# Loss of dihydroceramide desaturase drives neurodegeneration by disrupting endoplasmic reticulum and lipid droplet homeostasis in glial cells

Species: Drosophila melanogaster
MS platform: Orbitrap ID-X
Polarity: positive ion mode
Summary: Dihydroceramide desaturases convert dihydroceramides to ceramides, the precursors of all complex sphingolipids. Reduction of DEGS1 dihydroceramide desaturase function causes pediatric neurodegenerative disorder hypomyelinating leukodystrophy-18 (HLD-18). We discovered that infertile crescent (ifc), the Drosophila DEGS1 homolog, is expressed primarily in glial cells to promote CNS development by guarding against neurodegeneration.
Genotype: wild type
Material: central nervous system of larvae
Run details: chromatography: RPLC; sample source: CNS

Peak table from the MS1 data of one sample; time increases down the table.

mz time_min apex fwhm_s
1478.006 16.02 7.2e4 8
1443.025 16.02 6.5e4 5
892.486 16.03 2.7e5 11
638.608 16.03 2.1e5 15
760.559 16.03 2.0e5 5
1094.255 16.03 9.7e4 4
1462.001 16.03 6.0e4 3
1466.513 16.03 5.3e4 5
775.578 16.03 5.2e4 4
1463.504 16.03 4.9e4 5
1454.518 16.03 2.0e5 5
717.563 16.03 1.3e5 6
755.481 16.03 1.2e5 7
735.495 16.03 1.0e5 4
1469.985 16.03 7.3e4 6
783.571 16.03 6.2e4 8
630.509 16.03 5.9e4 6
936.567 16.03 5.6e4 5
749.579 16.03 5.0e4 6
1185.747 16.03 4.3e4 6
1107.251 16.03 4.3e4 4
1475.085 16.04 6.4e4 6
511.396 16.04 6.2e4 5
810.600 16.04 6.0e4 5
831.658 16.04 4.8e4 7
789.611 16.05 1.5e5 6
210.134 16.05 1.2e5 39
659.492 16.05 8.5e4 7
1094.756 16.05 6.5e4 4
1472.991 16.05 5.6e4 5
754.477 16.05 2.4e5 7
1457.027 16.05 1.0e5 6
447.396 16.05 8.3e4 40
1206.725 16.05 5.1e4 7
716.591 16.05 4.8e4 7
582.473 16.06 2.0e5 6
1465.009 16.06 6.7e4 2
1144.771 16.06 6.4e4 9
1195.232 16.06 5.2e4 8
1104.243 16.06 5.0e4 6
880.619 16.06 4.8e4 4
811.603 16.06 4.7e4 5
1317.975 16.06 4.0e4 7
916.474 16.06 3.8e4 5
662.535 16.06 2.8e5 6
732.613 16.08 7.9e4 5
1195.734 16.08 5.5e4 8
1497.982 16.08 4.9e4 9
690.567 16.08 1.6e5 5
639.612 16.08 9.5e4 14
828.473 16.08 8.2e4 16
1173.805 16.08 6.0e4 6
656.582 16.08 4.5e4 8
669.622 16.08 4.2e4 5
817.465 16.10 6.2e4 15
818.445 16.10 4.2e4 15
936.449 16.11 1.4e5 6
845.463 16.11 1.2e5 6
958.431 16.11 9.2e4 6
1172.801 16.11 8.2e4 8
668.619 16.11 6.8e4 14
675.543 16.11 4.9e4 9
930.435 16.12 6.5e4 16
839.447 16.12 5.8e4 15
980.413 16.12 4.8e4 3
660.559 16.13 1.4e5 5
242.917 16.13 7.1e4 4
253.239 16.13 3.8e4 15
559.439 16.14 3.2e5 6
604.497 16.14 3.1e5 5
646.544 16.14 2.4e5 5
1458.052 16.14 1.2e5 6
617.492 16.14 8.6e4 5
632.528 16.14 8.3e4 6
603.477 16.14 7.1e4 6
754.619 16.14 6.5e4 5
581.421 16.14 6.3e4 4
731.542 16.14 5.8e4 3
1480.034 16.14 5.6e4 5
553.390 16.14 5.6e4 3
714.507 16.14 5.1e4 3
709.526 16.14 4.7e4 3
487.418 16.14 4.4e4 6
855.492 16.17 4.0e4 9
742.575 16.18 1.5e5 4
865.462 16.19 6.1e4 9
743.501 16.19 5.3e4 3
742.487 16.19 4.5e4 6
1488.080 16.19 4.2e4 5
1223.265 16.19 4.0e4 2
918.502 16.19 1.9e5 7
781.496 16.19 7.3e4 6
800.590 16.19 6.6e4 4
788.599 16.19 6.3e4 6
843.480 16.19 6.2e4 8
828.622 16.20 8.4e4 4
743.572 16.20 7.5e4 5
815.627 16.20 6.4e4 6
826.490 16.21 1.5e5 7
619.504 16.21 4.2e4 6
844.662 16.21 2.5e5 6
718.574 16.21 1.5e5 5
780.493 16.21 1.5e5 6
848.472 16.21 1.2e5 7
854.489 16.21 9.1e4 9
746.550 16.21 7.4e4 6
956.451 16.21 5.7e4 10
816.625 16.21 5.5e4 5
1234.256 16.21 4.1e4 4
676.587 16.21 3.9e4 3
940.483 16.22 2.3e5 9
662.572 16.22 1.4e5 6
633.520 16.22 4.1e4 6
844.460 16.22 4.5e4 8
963.469 16.23 7.6e4 10
802.476 16.23 6.8e4 8
597.449 16.23 6.4e4 8
849.497 16.24 7.6e4 9
492.454 16.26 3.0e5 44
962.465 16.26 1.5e5 10
871.479 16.26 1.4e5 10
984.447 16.26 1.1e5 10
978.431 16.26 5.6e4 10
794.554 16.26 5.1e4 5
1006.429 16.26 4.9e4 5
225.207 16.28 7.3e4 25
512.504 16.28 5.6e4 11
669.533 16.32 9.2e4 6
814.559 16.32 8.7e4 5
780.635 16.32 7.4e4 5
816.485 16.32 4.1e4 5
548.517 16.33 3.0e5 37
731.507 16.33 1.4e5 6
726.543 16.33 1.1e5 6
520.485 16.33 5.6e4 28
255.945 16.33 4.0e4 23
418.881 16.35 6.4e4 10
440.863 16.35 5.0e4 10
396.899 16.35 4.6e4 11
220.935 16.35 1.5e5 11
242.917 16.35 1.1e5 10
264.899 16.35 4.6e4 10
748.486 16.35 4.5e4 6
727.508 16.36 4.5e4 5
327.895 16.37 4.5e4 8
692.522 16.37 4.2e4 7
726.504 16.38 1.0e5 6
706.529 16.39 6.1e4 6
1120.797 16.39 4.1e4 6
585.449 16.43 4.4e4 7
1000.414 16.43 3.9e4 9
580.494 16.44 6.3e4 8
737.579 16.44 4.1e4 7
848.472 16.45 9.4e4 7
788.508 16.45 8.3e4 7
854.489 16.45 8.2e4 8
757.555 16.45 7.4e4 9
956.452 16.45 6.2e4 8
985.451 16.45 5.4e4 9
798.600 16.45 4.3e4 6
656.582 16.45 4.2e4 5
916.459 16.45 3.9e4 7
918.501 16.46 1.3e5 7
843.658 16.47 3.0e5 6
601.519 16.47 2.8e5 5
756.552 16.47 1.6e5 8
962.465 16.47 1.4e5 8
540.535 16.47 1.3e5 26
787.596 16.47 1.3e5 6
780.492 16.47 1.1e5 6
984.447 16.47 9.7e4 9
1006.429 16.47 6.2e4 9
1132.777 16.47 5.2e4 2
815.627 16.47 4.3e4 5
792.622 16.47 4.1e4 3
778.607 16.47 3.9e4 3
940.483 16.47 2.0e5 7
826.490 16.47 1.3e5 6
530.348 16.47 1.2e5 12
744.589 16.47 8.2e4 7
843.480 16.47 6.3e4 6
865.463 16.47 5.9e4 8
978.431 16.47 5.3e4 7
849.497 16.48 9.0e4 8
802.476 16.48 6.1e4 7
871.479 16.49 1.6e5 9
752.640 16.50 1.0e5 5
818.279 16.51 8.9e4 5
687.517 16.51 5.8e4 6
766.655 16.51 4.7e4 5
790.248 16.52 2.3e5 5
618.510 16.52 1.5e5 6
688.587 16.52 6.2e4 5
820.278 16.52 4.3e4 5
817.259 16.52 5.9e4 5
646.540 16.53 1.5e5 5
865.579 16.54 5.2e4 6
819.280 16.54 4.9e4 5
556.530 16.54 4.0e4 8
752.520 16.54 6.5e4 5
623.465 16.54 5.3e4 4
887.561 16.54 5.2e4 5
882.606 16.55 1.6e5 6
760.623 16.57 1.8e5 3
605.550 16.57 4.7e4 5
881.540 16.59 1.2e5 6
980.512 16.60 1.9e5 9
844.537 16.60 1.8e5 8
912.524 16.60 1.0e5 4
1221.835 16.60 1.0e5 4
665.583 16.60 8.9e4 10
1162.355 16.60 8.2e4 5
1371.040 16.60 7.9e4 5
1003.497 16.60 6.8e4 6
784.071 16.60 6.3e4 5
822.046 16.60 6.0e4 5
1272.820 16.60 6.0e4 2
1204.842 16.60 5.7e4 2
764.543 16.60 5.3e4 4
902.520 16.60 5.1e4 3
1250.336 16.60 4.8e4 3
878.531 16.60 4.8e4 6
935.529 16.60 4.7e4 6
1087.472 16.60 4.4e4 4
1269.814 16.60 4.2e4 3
862.531 16.60 4.2e4 9
977.505 16.60 4.0e4 8
808.536 16.60 3.9e4 4
676.528 16.61 3.1e5 6
771.575 16.61 1.9e5 5
840.525 16.61 1.4e5 8
1192.801 16.61 8.9e4 4
627.438 16.61 8.2e4 5
880.539 16.61 7.2e4 7
936.548 16.61 6.9e4 7
383.321 16.61 6.3e4 5
929.514 16.61 6.0e4 7
612.468 16.61 5.6e4 4
925.503 16.61 5.6e4 8
814.054 16.61 5.6e4 6
634.541 16.61 5.5e4 6
834.509 16.61 5.4e4 6
849.518 16.61 4.2e4 5
761.620 16.61 1.9e5 4
779.558 16.61 1.0e5 6
1151.364 16.61 5.9e4 4
1247.834 16.61 4.1e4 3
850.554 16.62 2.7e5 8
882.041 16.62 6.9e4 8
893.033 16.62 6.4e4 6
889.523 16.62 5.4e4 5
1205.344 16.62 5.0e4 4
399.770 16.62 4.6e4 6
847.689 16.63 2.9e5 7
765.635 16.63 2.7e5 7
861.705 16.63 2.4e5 8
764.597 16.63 1.9e5 8
677.531 16.63 1.5e5 5
611.465 16.63 1.5e5 6
820.644 16.63 1.3e5 5
1002.494 16.63 1.1e5 10
890.620 16.63 1.1e5 7
1220.832 16.63 1.1e5 5
861.527 16.63 8.9e4 8
918.542 16.63 6.9e4 8
1250.838 16.63 6.6e4 3
974.497 16.63 6.6e4 8
952.522 16.63 6.4e4 9
869.551 16.63 6.4e4 9
832.505 16.63 6.3e4 5
1222.836 16.63 6.1e4 3
1152.868 16.63 5.8e4 4
1315.311 16.63 5.5e4 2
559.489 16.63 5.3e4 6
946.505 16.63 4.2e4 5
879.032 16.63 4.1e4 7
628.442 16.63 3.8e4 5
761.641 16.63 5.7e4 8
520.500 16.63 4.6e4 5
659.492 16.63 4.4e4 6
883.518 16.64 6.4e4 8
822.548 16.64 4.2e4 6
713.533 16.65 5.9e4 5
500.483 16.65 5.8e4 5
580.541 16.65 4.9e4 5
852.561 16.65 4.1e4 8
965.296 16.66 1.5e5 5
558.486 16.66 1.1e5 6
623.608 16.66 4.3e4 7
752.520 16.66 4.2e4 6
736.609 16.67 2.4e5 5
996.479 16.68 5.1e4 10
737.612 16.69 1.2e5 5
778.655 16.69 6.9e4 5
714.542 16.69 5.8e4 5
708.511 16.73 6.2e4 7
553.390 16.73 5.3e4 2
531.408 16.74 1.8e5 2
576.466 16.74 9.2e4 2
576.499 16.74 9.1e4 5
828.507 16.75 7.1e4 7
548.467 16.75 5.6e4 6
694.496 16.75 4.6e4 6
795.574 16.75 4.4e4 7
919.501 16.75 4.1e4 7
835.617 16.76 2.0e5 7
844.653 16.76 2.5e5 5
834.523 16.76 2.1e5 7
605.550 16.76 9.3e4 7
824.556 16.76 9.3e4 6
988.505 16.76 6.2e4 6
1010.485 16.76 5.6e4 5
866.541 16.76 5.2e4 7
1028.510 16.76 4.5e4 6
856.504 16.76 4.5e4 5
471.340 16.76 4.2e4 2
829.511 16.76 3.8e4 7
830.638 16.77 2.0e5 5
810.589 16.77 1.5e5 7
1006.528 16.77 7.7e4 7
870.553 16.77 7.3e4 6
877.664 16.77 5.8e4 6
842.671 16.78 3.9e4 5
893.560 16.79 2.0e5 7
984.546 16.79 1.4e5 7
891.679 16.79 5.6e4 5
809.084 16.79 5.2e4 5
1007.532 16.79 4.6e4 7
811.592 16.79 3.9e4 6
873.705 16.80 1.0e5 7
876.570 16.80 9.7e4 8
748.585 16.80 7.2e4 11
887.721 16.80 7.1e4 8
825.559 16.80 4.5e4 7
760.463 16.80 4.5e4 22
714.505 16.80 1.3e5 6
1266.901 16.80 1.1e5 5
1226.861 16.80 6.7e4 5
736.487 16.81 4.6e4 5
1215.746 16.82 2.7e5 6
1267.904 16.82 5.8e4 4
780.574 16.82 4.3e4 6
1264.895 16.83 2.7e5 5
1278.910 16.83 1.4e5 5
1306.891 16.83 5.6e4 7
1199.772 16.84 2.2e5 5
1250.879 16.84 7.3e4 5
1476.155 16.84 4.0e4 6
816.574 16.85 6.8e4 8
801.510 16.85 5.1e4 5
795.493 16.86 5.7e4 5
1422.074 16.86 3.9e4 3
548.540 16.87 2.5e5 7
1378.110 16.87 1.3e5 4
818.500 16.87 1.1e5 5
776.664 16.87 1.1e5 6
773.512 16.87 1.1e5 5
586.438 16.87 1.0e5 5
790.679 16.87 9.6e4 7
909.487 16.87 7.8e4 5
727.515 16.87 7.2e4 5
671.549 16.87 6.7e4 6
865.523 16.87 6.3e4 5
1400.092 16.87 5.7e4 4
931.468 16.87 5.5e4 5
728.265 16.87 5.4e4 5
1475.152 16.87 4.5e4 4
812.484 16.87 3.9e4 5
700.234 16.87 1.8e5 6
673.543 16.87 1.8e5 6
687.559 16.87 1.5e5 7
887.505 16.87 1.2e5 5
631.496 16.87 7.3e4 7
665.547 16.87 4.4e4 5
749.497 16.87 4.1e4 3
724.525 16.88 6.9e4 5
796.519 16.88 3.9e4 5
643.491 16.89 1.3e5 5
777.667 16.89 5.4e4 6
661.560 16.89 4.7e4 4
708.614 16.89 2.9e5 5
722.629 16.89 1.1e5 5
637.480 16.89 1.0e5 6
653.454 16.89 7.1e4 6
694.598 16.89 5.2e4 5
659.536 16.91 4.7e4 3
1429.071 16.91 9.0e4 4
960.447 16.91 5.6e4 3
656.583 16.91 5.2e4 5
1451.051 16.91 4.0e4 3
660.556 16.92 9.8e4 7
531.408 16.93 1.6e5 6
733.557 16.93 9.4e4 6
1433.072 16.93 4.6e4 3
1444.061 16.93 4.5e4 3
844.653 16.93 3.1e5 6
1407.089 16.93 3.0e5 4
1480.030 16.93 1.8e5 8
824.556 16.93 1.2e5 4
804.622 16.93 9.2e4 8
